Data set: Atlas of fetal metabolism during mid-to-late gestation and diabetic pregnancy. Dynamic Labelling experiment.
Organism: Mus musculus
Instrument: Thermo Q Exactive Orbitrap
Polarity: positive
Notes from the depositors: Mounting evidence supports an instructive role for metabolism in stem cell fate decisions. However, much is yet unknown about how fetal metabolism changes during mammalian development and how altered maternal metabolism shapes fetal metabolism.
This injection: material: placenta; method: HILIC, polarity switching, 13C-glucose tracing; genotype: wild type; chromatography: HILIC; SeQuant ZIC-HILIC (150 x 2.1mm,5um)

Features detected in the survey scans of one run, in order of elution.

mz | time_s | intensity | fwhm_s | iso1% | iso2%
195.0874 | 402 | 1.5e4 | 22 | - | -
117.0661 | 402 | 1.3e4 | 22 | - | -
231.1336 | 402 | 1.2e4 | 19 | - | -
80.0500 | 402 | 1.1e4 | 26 | - | -
185.0808 | 402 | 9.5e3 | 16 | - | -
153.1021 | 402 | 8.9e3 | 13 | - | -
283.1209 | 405 | 1.0e5 | 13 | - | -
212.1054 | 405 | 9.4e4 | 26 | - | -
253.1106 | 405 | 9.4e4 | 13 | - | -
354.0759 | 405 | 6.2e4 | 16 | - | -
254.1139 | 405 | 5.8e4 | 16 | - | -
240.1167 | 405 | 5.3e4 | 16 | - | -
384.1490 | 405 | 5.3e4 | 29 | - | -
223.0806 | 405 | 5.2e4 | 29 | - | -
284.1244 | 405 | 5.0e4 | 13 | - | -
261.1374 | 405 | 4.8e4 | 16 | - | -
257.1241 | 405 | 4.5e4 | 16 | - | -
256.1206 | 405 | 4.2e4 | 13 | - | -
285.1276 | 405 | 4.0e4 | 16 | - | -
198.0426 | 405 | 3.7e4 | 16 | - | -
174.1122 | 405 | 3.5e4 | 19 | - | -
330.0575 | 405 | 3.3e4 | 13 | - | -
277.1000 | 405 | 3.3e4 | 16 | - | -
237.1068 | 405 | 2.9e4 | 13 | - | -
236.1034 | 405 | 2.9e4 | 13 | - | -
351.1573 | 405 | 2.9e4 | 16 | - | -
205.1182 | 405 | 2.8e4 | 16 | - | -
259.1308 | 405 | 2.5e4 | 13 | - | -
366.1384 | 405 | 2.3e4 | 26 | - | -
216.0860 | 405 | 2.2e4 | 19 | - | -
423.1815 | 405 | 1.9e4 | 22 | - | -
574.0926 | 405 | 1.9e4 | 16 | - | -
332.0739 | 405 | 1.7e4 | 13 | - | -
360.1390 | 405 | 1.6e4 | 26 | - | -
116.1071 | 405 | 1.4e4 | 26 | - | -
270.1269 | 405 | 1.4e4 | 23 | - | -
502.2741 | 405 | 1.3e4 | 13 | - | -
80.0251 | 405 | 1.1e4 | 23 | - | -
110.0966 | 405 | 9.2e3 | 16 | - | -
240.1075 | 405 | 9.0e3 | 13 | - | -
195.1227 | 405 | 8.1e3 | 19 | - | -
177.0542 | 405 | 6.8e3 | 16 | - | -
121.0284 | 408 | 1.0e5 | 13 | - | -
234.0965 | 408 | 9.1e4 | 16 | 23 | -
104.1071 | 408 | 8.1e4 | 16 | - | -
663.1814 | 408 | 8.0e4 | 13 | - | -
213.0939 | 408 | 7.4e4 | 35 | - | -
247.1284 | 408 | 6.5e4 | 16 | - | -
197.0442 | 408 | 6.4e4 | 13 | - | -
167.0336 | 408 | 6.3e4 | 13 | - | -
121.0627 | 408 | 5.8e4 | 13 | - | -
174.0760 | 408 | 5.4e4 | 16 | - | -
215.0546 | 408 | 4.4e4 | 13 | - | -
146.0810 | 408 | 4.3e4 | 23 | - | -
232.0808 | 408 | 4.1e4 | 13 | - | -
173.0918 | 408 | 4.0e4 | 13 | - | -
250.0915 | 408 | 3.9e4 | 13 | - | -
214.0707 | 408 | 3.5e4 | 13 | - | -
125.0709 | 408 | 3.2e4 | 16 | - | -
179.0336 | 408 | 3.1e4 | 13 | - | -
151.0388 | 408 | 3.0e4 | 13 | - | -
97.0764 | 408 | 1.9e4 | 13 | - | -
245.1125 | 408 | 1.8e4 | 29 | - | -
227.1022 | 408 | 1.7e4 | 26 | - | -
123.0441 | 408 | 1.7e4 | 22 | - | -
315.0788 | 408 | 1.6e4 | 23 | - | -
189.1232 | 408 | 1.2e4 | 19 | - | -
124.0870 | 411 | 9.0e4 | 35 | - | -
401.2132 | 411 | 8.0e4 | 19 | - | -
810.1309 | 411 | 4.2e4 | 16 | - | -
97.0287 | 411 | 2.6e4 | 36 | - | -
128.0706 | 411 | 2.5e4 | 29 | - | -
169.0494 | 411 | 2.3e4 | 26 | - | -
214.1183 | 411 | 1.9e4 | 13 | - | -
308.0903 | 411 | 1.8e4 | 19 | - | -
110.0603 | 411 | 1.4e4 | 29 | - | -
74.0970 | 411 | 1.2e4 | 29 | - | -
114.1189 | 411 | 1.0e4 | 22 | - | -
143.0395 | 411 | 9.2e3 | 22 | - | -
252.1438 | 414 | 8.5e4 | 23 | - | -
174.0871 | 414 | 8.2e4 | 16 | - | -
83.0608 | 414 | 5.6e4 | 37 | - | -
176.0915 | 414 | 4.9e4 | 13 | - | -
144.9820 | 414 | 4.7e4 | 29 | - | -
102.1280 | 414 | 4.7e4 | 16 | - | -
170.0962 | 414 | 3.8e4 | 32 | - | -
260.1711 | 414 | 2.9e4 | 13 | - | -
400.2432 | 414 | 2.4e4 | 29 | - | -
146.9802 | 414 | 2.2e4 | 23 | - | -
204.0437 | 414 | 2.1e4 | 29 | - | -
111.0554 | 418 | 1.1e5 | 15 | - | -
111.0685 | 418 | 8.2e4 | 16 | - | -
318.1286 | 418 | 8.1e4 | 9 | - | -
250.1498 | 418 | 7.1e4 | 19 | - | -
152.0472 | 418 | 3.9e4 | 32 | - | -
222.1437 | 418 | 3.7e4 | 13 | - | -
205.0855 | 418 | 3.1e4 | 32 | - | -
81.0175 | 418 | 1.9e4 | 32 | - | -
114.0550 | 421 | 8.6e4 | 18 | - | -
469.1963 | 421 | 6.6e4 | 25 | - | -
523.0464 | 424 | 8.9e4 | 25 | - | -
273.0178 | 424 | 5.0e4 | 28 | - | -
132.0612 | 427 | 1.1e5 | 28 | - | -
447.1618 | 427 | 7.2e4 | 15 | - | -
751.0913 | 430 | 1.1e5 | 15 | - | -
452.1777 | 430 | 1.1e5 | 21 | - | -
98.9834 | 430 | 1.0e5 | 25 | - | -
72.0557 | 430 | 9.1e4 | 18 | - | -
86.0958 | 430 | 9.0e4 | 15 | - | -
110.0073 | 430 | 8.1e4 | 15 | - | -
87.0791 | 430 | 8.1e4 | 18 | - | -
71.0727 | 430 | 7.1e4 | 18 | - | -
240.0988 | 430 | 3.7e4 | 15 | - | -
330.1382 | 430 | 3.4e4 | 37 | - | -
71.0716 | 430 | 3.3e4 | 15 | - | -
487.1967 | 433 | 8.3e4 | 18 | - | -
315.1486 | 433 | 6.7e4 | 10 | - | -
231.0931 | 433 | 5.5e4 | 19 | - | -
127.0326 | 436 | 1.2e5 | 18 | - | -
441.1822 | 436 | 3.4e4 | 16 | - | -
90.0917 | 439 | 6.5e4 | 545 | - | -
775.0709 | 439 | 5.1e4 | 25 | - | -
131.0471 | 442 | 9.2e4 | 22 | - | -
92.0168 | 442 | 6.3e4 | 19 | - | -
116.0343 | 442 | 5.9e4 | 22 | - | -
152.0929 | 446 | 8.5e4 | 22 | - | -
170.0574 | 446 | 8.2e4 | 31 | - | -
370.0512 | 446 | 5.8e4 | 25 | - | -
367.1490 | 446 | 4.0e4 | 16 | - | -
177.1230 | 446 | 2.9e4 | 16 | - | -
171.0648 | 446 | 2.0e4 | 13 | - | -
353.0858 | 446 | 1.8e4 | 22 | - | -
220.1325 | 446 | 1.0e4 | 32 | - | -
261.1438 | 449 | 1.1e5 | 16 | - | -
358.1631 | 449 | 5.2e4 | 19 | - | -
151.0473 | 449 | 4.0e4 | 13 | - | -
112.0394 | 449 | 3.5e4 | 22 | - | -
150.0800 | 449 | 3.1e4 | 19 | - | -
152.0313 | 449 | 2.9e4 | 13 | - | -
112.1082 | 449 | 2.6e4 | 38 | - | -
130.0328 | 449 | 2.5e4 | 13 | - | -
147.0566 | 449 | 2.5e4 | 13 | - | -
147.0889 | 449 | 2.3e4 | 16 | - | -
128.0818 | 449 | 2.3e4 | 12 | - | -
172.1521 | 449 | 1.4e4 | 38 | - | -
88.0583 | 449 | 1.2e4 | 25 | - | -
111.0806 | 449 | 1.1e4 | 31 | - | -
233.1128 | 449 | 8.9e3 | 19 | - | -
73.7899 | 452 | 1.1e5 | 25 | - | -
428.0358 | 452 | 7.8e4 | 25 | - | -
524.0563 | 452 | 7.7e4 | 25 | - | -
669.1309 | 452 | 5.7e4 | 22 | - | -
225.1229 | 452 | 2.1e4 | 22 | - | -
724.0801 | 452 | 2.0e4 | 16 | - | -
564.0489 | 452 | 1.8e4 | 19 | - | -
84.0422 | 452 | 1.8e4 | 41 | - | -
941.0838 | 452 | 1.8e4 | 25 | - | -
875.1996 | 452 | 1.3e4 | 16 | - | -
345.0774 | 452 | 1.2e4 | 13 | - | -
278.1241 | 455 | 8.0e4 | 19 | - | -
212.0838 | 455 | 7.8e4 | 32 | - | -
155.0425 | 455 | 5.9e4 | 25 | - | -
102.1280 | 455 | 5.6e4 | 19 | - | -
197.0441 | 455 | 3.9e4 | 13 | - | -
127.0865 | 455 | 3.6e4 | 19 | - | -
220.0813 | 455 | 2.6e4 | 25 | - | -
163.0610 | 455 | 2.1e4 | 22 | - | -
99.0556 | 455 | 1.6e4 | 60 | - | -
940.9826 | 455 | 1.3e4 | 16 | - | -
110.0603 | 455 | 1.2e4 | 31 | - | -
286.1506 | 455 | 1.0e4 | 16 | - | -
125.0708 | 455 | 1.0e4 | 22 | - | -
314.1457 | 455 | 7.5e3 | 22 | - | -
673.1894 | 458 | 1.1e5 | 13 | - | -
426.0465 | 458 | 8.3e4 | 13 | - | -
270.0635 | 458 | 7.6e4 | 19 | 25 | -
272.0760 | 458 | 5.8e4 | 16 | - | -
276.0837 | 458 | 4.8e4 | 16 | - | -
246.1806 | 458 | 4.6e4 | 13 | - | -
168.0323 | 458 | 4.1e4 | 22 | - | -
344.0649 | 458 | 3.7e4 | 22 | - | -
310.0558 | 458 | 3.6e4 | 31 | - | -
429.1704 | 458 | 3.4e4 | 9 | - | -
559.1767 | 458 | 3.4e4 | 22 | - | -
121.0284 | 458 | 3.2e4 | 25 | - | -
291.0839 | 458 | 3.1e4 | 13 | - | -
178.1225 | 458 | 3.1e4 | 51 | - | -
215.0547 | 458 | 3.0e4 | 22 | - | -
167.0336 | 458 | 2.9e4 | 25 | - | -
112.1158 | 458 | 2.8e4 | 32 | - | -
126.0915 | 458 | 2.8e4 | 19 | - | -
170.0389 | 458 | 2.6e4 | 25 | - | -
316.0759 | 458 | 2.4e4 | 25 | - | -
232.0815 | 458 | 2.4e4 | 25 | - | -
293.0903 | 458 | 2.2e4 | 13 | - | -
951.1812 | 458 | 2.2e4 | 13 | - | -
361.1707 | 458 | 1.8e4 | 19 | - | -
425.1953 | 458 | 1.7e4 | 19 | - | -
380.1178 | 458 | 1.6e4 | 34 | - | -
311.0595 | 458 | 1.3e4 | 19 | - | -
154.0495 | 458 | 1.1e4 | 19 | - | -
330.0938 | 458 | 9.2e3 | 16 | - | -
151.0697 | 461 | 6.1e4 | 9 | - | -
222.1070 | 461 | 5.9e4 | 19 | - | -
323.1440 | 461 | 4.8e4 | 25 | - | -
219.1336 | 461 | 3.4e4 | 13 | - | -
161.1363 | 461 | 3.1e4 | 22 | - | -
315.0791 | 461 | 2.6e4 | 19 | - | -
161.1283 | 461 | 2.3e4 | 13 | - | -
321.2206 | 461 | 2.2e4 | 13 | - | -
288.1187 | 461 | 2.1e4 | 19 | - | -
163.0711 | 461 | 2.0e4 | 13 | - | -
248.1123 | 461 | 1.9e4 | 25 | - | -
330.0792 | 461 | 1.8e4 | 19 | - | -
637.1340 | 461 | 1.8e4 | 16 | - | -
345.1259 | 461 | 1.6e4 | 19 | - | -
202.0707 | 461 | 1.5e4 | 28 | - | -
258.1443 | 461 | 1.4e4 | 16 | - | -
244.1117 | 461 | 1.2e4 | 19 | - | -
332.0378 | 461 | 1.1e4 | 19 | - | -
247.0474 | 461 | 9.0e3 | 16 | - | -
187.1074 | 461 | 8.4e3 | 13 | - | -
159.1125 | 464 | 1.2e5 | 16 | - | -
212.0842 | 464 | 9.5e4 | 51 | - | -
172.0602 | 464 | 9.2e4 | 13 | - | -
204.1339 | 464 | 7.6e4 | 16 | - | -
212.1050 | 464 | 5.9e4 | 22 | - | -
308.0898 | 464 | 5.6e4 | 25 | - | -
320.2171 | 464 | 5.3e4 | 16 | - | -
142.0861 | 464 | 3.9e4 | 22 | - | -
326.2372 | 464 | 3.7e4 | 16 | - | -
244.1650 | 464 | 3.5e4 | 19 | - | -
272.1710 | 464 | 3.3e4 | 19 | - | -
212.1084 | 464 | 3.2e4 | 22 | - | -
162.1225 | 464 | 2.7e4 | 13 | - | -
315.1576 | 464 | 2.3e4 | 16 | - | -
198.0887 | 464 | 2.2e4 | 29 | - | -
276.1183 | 464 | 2.2e4 | 19 | - | -
673.3494 | 464 | 2.1e4 | 19 | - | -
358.1057 | 464 | 2.1e4 | 13 | - | -
158.0809 | 464 | 1.6e4 | 38 | - | -
146.9801 | 464 | 1.6e4 | 35 | - | -
145.0608 | 464 | 1.6e4 | 22 | - | -
202.0894 | 464 | 9.4e3 | 12 | - | -
127.1119 | 464 | 8.7e3 | 28 | - | -
212.0864 | 467 | 1.1e5 | 12 | - | -
227.1133 | 467 | 7.1e4 | 19 | - | -
266.1228 | 467 | 5.3e4 | 22 | - | -
245.1125 | 467 | 4.3e4 | 25 | - | -
175.0709 | 467 | 4.3e4 | 12 | - | -
427.1499 | 467 | 4.0e4 | 19 | - | -
361.1819 | 467 | 3.9e4 | 16 | - | -
148.0530 | 467 | 3.5e4 | 16 | - | -
190.0253 | 467 | 3.2e4 | 16 | - | -
252.1070 | 467 | 2.5e4 | 22 | - | -
288.1047 | 467 | 2.3e4 | 19 | - | -
112.1090 | 467 | 1.9e4 | 29 | - | -
236.0552 | 467 | 1.5e4 | 16 | - | -
249.1439 | 467 | 1.5e4 | 12 | - | -
329.1922 | 467 | 1.3e4 | 12 | - | -
231.1335 | 467 | 1.0e4 | 28 | - | -
471.1026 | 471 | 1.1e5 | 22 | 15 | -
568.1832 | 471 | 9.3e4 | 32 | 25 | -
131.0338 | 471 | 6.6e4 | 22 | - | -
105.0653 | 471 | 4.5e4 | 25 | - | -
363.1354 | 471 | 4.4e4 | 16 | - | -
563.1445 | 471 | 4.2e4 | 16 | - | -
192.0240 | 471 | 4.0e4 | 25 | - | -
203.1134 | 471 | 4.0e4 | 19 | - | -
85.0289 | 471 | 3.6e4 | 28 | - | -
135.0222 | 471 | 3.3e4 | 16 | - | -
370.0708 | 471 | 3.1e4 | 28 | - | -
541.1626 | 471 | 2.8e4 | 16 | - | -
460.1923 | 471 | 2.2e4 | 19 | - | -
310.1752 | 471 | 2.1e4 | 16 | - | -
585.1256 | 471 | 1.9e4 | 13 | - | -
495.0998 | 471 | 1.6e4 | 16 | - | -
213.1230 | 471 | 1.3e4 | 22 | - | -
232.1174 | 471 | 9.1e3 | 16 | - | -
142.1227 | 471 | 9.1e3 | 16 | - | -
157.0971 | 471 | 8.4e3 | 22 | - | -
81.0704 | 471 | 8.3e3 | 25 | - | -
134.0446 | 474 | 8.6e4 | 9 | - | -
148.0669 | 474 | 5.2e4 | 19 | - | -
306.1286 | 474 | 4.2e4 | 28 | - | -
116.1071 | 474 | 3.7e4 | 16 | - | -
150.0755 | 474 | 3.4e4 | 19 | - | -
546.2011 | 474 | 3.3e4 | 41 | - | -
98.9840 | 474 | 2.8e4 | 16 | - | -
156.9634 | 474 | 2.7e4 | 19 | - | -
431.1175 | 474 | 2.6e4 | 16 | - | -
172.0716 | 474 | 2.2e4 | 16 | - | -
291.0678 | 474 | 1.7e4 | 22 | - | -
139.0501 | 474 | 1.0e4 | 13 | - | -
366.2094 | 474 | 9.3e3 | 28 | - | -
119.0582 | 477 | 8.9e4 | 16 | - | -
118.0654 | 477 | 6.0e4 | 19 | - | -
175.1076 | 477 | 5.9e4 | 22 | - | -
86.0966 | 477 | 5.4e4 | 16 | - | -
189.0975 | 477 | 5.1e4 | 16 | - | -
164.0913 | 477 | 5.0e4 | 19 | - | -
100.0508 | 477 | 3.1e4 | 13 | - | -
269.0761 | 477 | 3.0e4 | 9 | - | -
118.0667 | 477 | 2.3e4 | 19 | - | -
72.0562 | 477 | 2.1e4 | 16 | - | -
73.0402 | 477 | 2.1e4 | 16 | - | -
331.1102 | 477 | 1.5e4 | 38 | - | -
453.0993 | 477 | 1.5e4 | 16 | - | -
246.1557 | 480 | 7.4e4 | 22 | - | -
412.1118 | 480 | 6.2e4 | 41 | - | -
425.0428 | 480 | 4.4e4 | 29 | - | -
141.0656 | 480 | 2.5e4 | 19 | - | -
195.0874 | 480 | 2.0e4 | 64 | - | -
102.0575 | 480 | 1.7e4 | 19 | - | -
158.0924 | 480 | 1.6e4 | 16 | - | -
278.0798 | 480 | 1.5e4 | 22 | - | -
84.0812 | 480 | 1.4e4 | 44 | - | -
156.0419 | 480 | 1.4e4 | 26 | - | -
340.0272 | 483 | 1.0e5 | 41 | - | -
252.0635 | 483 | 9.8e4 | 25 | - | -
74.0242 | 483 | 8.2e4 | 25 | - | -
115.0867 | 483 | 7.6e4 | 22 | - | -
114.0551 | 483 | 6.3e4 | 19 | - | -
276.1657 | 483 | 6.1e4 | 16 | - | -
203.0476 | 483 | 5.8e4 | 25 | - | -
384.1136 | 483 | 5.6e4 | 25 | - | -
246.0790 | 483 | 4.8e4 | 25 | - | -
355.0729 | 483 | 3.9e4 | 19 | - | -
168.0686 | 483 | 3.6e4 | 105 | - | -
548.1695 | 483 | 3.3e4 | 19 | - | -
133.0969 | 483 | 3.2e4 | 19 | - | -
98.0603 | 483 | 3.1e4 | 32 | - | -
130.0974 | 483 | 2.4e4 | 22 | - | -
70.0656 | 483 | 2.0e4 | 13 | - | -
157.0605 | 483 | 1.9e4 | 19 | - | -
74.0970 | 483 | 1.4e4 | 47 | - | -
325.1117 | 487 | 6.0e4 | 29 | - | -
378.0132 | 487 | 5.1e4 | 13 | - | -
179.1126 | 487 | 5.0e4 | 19 | - | -
356.0311 | 487 | 4.7e4 | 16 | - | -
345.1044 | 487 | 4.4e4 | 22 | - | -
184.0544 | 487 | 4.0e4 | 22 | - | -
381.0779 | 487 | 3.0e4 | 29 | - | -
190.1072 | 487 | 2.9e4 | 102 | - | -
205.0547 | 487 | 2.9e4 | 29 | - | -
145.0494 | 487 | 2.7e4 | 29 | - | -
274.0681 | 487 | 2.1e4 | 19 | - | -
71.0719 | 487 | 1.7e4 | 13 | - | -
121.1012 | 487 | 8.8e3 | 35 | - | -
389.1199 | 490 | 1.0e5 | 22 | - | -
113.0000 | 490 | 9.8e4 | 25 | - | -
88.1125 | 490 | 7.4e4 | 13 | - | -
480.0995 | 490 | 6.4e4 | 13 | - | -
144.1017 | 490 | 3.1e4 | 32 | - | -
485.1286 | 490 | 2.5e4 | 16 | - | -
141.1132 | 490 | 2.3e4 | 74 | - | -
473.1366 | 490 | 2.0e4 | 22 | - | -
80.9732 | 490 | 1.9e4 | 16 | - | -
342.1384 | 490 | 1.4e4 | 22 | - | -
138.0575 | 490 | 1.1e4 | 19 | - | -
284.0316 | 493 | 7.3e4 | 29 | - | -
184.1004 | 493 | 6.1e4 | 22 | - | -
146.9816 | 493 | 5.6e4 | 25 | - | -
507.1100 | 493 | 5.0e4 | 19 | - | -
504.1782 | 493 | 4.6e4 | 19 | - | -
184.0924 | 493 | 4.4e4 | 25 | - | -
402.1532 | 493 | 4.4e4 | 16 | - | -
482.1964 | 493 | 3.8e4 | 19 | - | -
186.1232 | 493 | 3.2e4 | 102 | - | -
166.0627 | 493 | 2.9e4 | 19 | - | -
183.8727 | 493 | 2.4e4 | 25 | - | -
264.0891 | 493 | 2.2e4 | 32 | - | -
476.1594 | 493 | 2.2e4 | 22 | - | -
518.1283 | 493 | 2.2e4 | 13 | - | -
366.0237 | 493 | 2.2e4 | 29 | - | -
117.1023 | 493 | 1.5e4 | 19 | - | -
145.0686 | 493 | 1.4e4 | 22 | - | -
282.2783 | 493 | 1.1e4 | 95 | - | -
71.0713 | 493 | 1.1e4 | 22 | - | -
198.0365 | 496 | 7.4e4 | 25 | - | -
89.0430 | 496 | 6.5e4 | 25 | - | -
374.0948 | 496 | 5.7e4 | 22 | - | -
144.9819 | 496 | 5.3e4 | 359 | - | -
137.0547 | 496 | 5.2e4 | 25 | - | -
285.1186 | 496 | 4.6e4 | 25 | - | -
457.1669 | 496 | 4.4e4 | 19 | - | -
178.0082 | 496 | 3.8e4 | 22 | - | -
284.1711 | 496 | 3.3e4 | 13 | - | -
90.0464 | 496 | 3.2e4 | 19 | - | -
361.0735 | 496 | 3.0e4 | 13 | - | -
417.1416 | 496 | 2.7e4 | 25 | - | -
98.9811 | 496 | 1.8e4 | 22 | - | -
106.0865 | 496 | 1.6e4 | 299 | - | -
238.0914 | 499 | 1.0e5 | 22 | - | -
194.0392 | 499 | 8.3e4 | 26 | - | -
195.0023 | 499 | 7.4e4 | 19 | - | -
324.0447 | 499 | 5.3e4 | 22 | - | -
271.1028 | 499 | 4.8e4 | 25 | - | -
194.0283 | 499 | 4.3e4 | 22 | - | -
186.1591 | 499 | 3.7e4 | 16 | - | -
